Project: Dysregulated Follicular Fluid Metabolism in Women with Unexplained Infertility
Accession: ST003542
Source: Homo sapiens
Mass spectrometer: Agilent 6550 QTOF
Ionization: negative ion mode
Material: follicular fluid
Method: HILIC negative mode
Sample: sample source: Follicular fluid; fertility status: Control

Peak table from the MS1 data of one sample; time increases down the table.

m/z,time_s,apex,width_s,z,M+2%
947.0211,285,1.4e3,78,-,-
925.0244,285,1.4e3,108,-,-
981.0128,285,1.4e3,20,-,-
907.0214,285,1.3e3,122,-,-
941.0179,285,1.2e3,72,-,-
821.0107,285,1.2e3,61,-,-
661.0020,285,1.0e3,81,-,-
707.0030,285,9.7e2,61,-,-
248.0356,285,9.5e2,32,-,-
430.9673,288,1.7e3,15,-,-
997.0218,288,1.4e3,89,-,-
759.0045,288,1.3e3,76,-,-
769.0180,288,1.3e3,78,-,-
829.0223,288,1.3e3,61,-,-
795.0184,288,1.3e3,91,1,-
893.0188,288,1.3e3,181,-,-
783.0129,288,1.2e3,128,-,-
827.0121,288,1.2e3,132,-,-
996.0307,288,1.0e3,37,-,-
856.0282,288,1.0e3,89,-,-
489.3495,288,9.9e2,10,-,-
592.9977,288,9.8e2,15,-,-
655.0100,288,9.8e2,30,-,-
614.9976,288,9.5e2,23,-,-
852.0263,288,9.3e2,41,-,-
563.0007,288,8.8e2,20,-,-
870.0259,288,8.4e2,78,-,-
586.9986,288,7.6e2,13,-,-
678.0120,288,7.4e2,19,-,-
937.0239,291,1.6e3,52,-,-
899.0175,291,1.6e3,99,1,81
879.0241,291,1.5e3,52,-,-
935.0223,291,1.4e3,93,-,-
883.0160,291,1.3e3,100,1,-
792.5123,291,1.3e3,22,-,-
929.0277,291,1.3e3,94,1,93
867.0183,291,1.3e3,79,-,-
811.0115,291,1.2e3,113,-,-
803.0109,291,1.2e3,54,-,-
889.0126,291,1.2e3,130,-,-
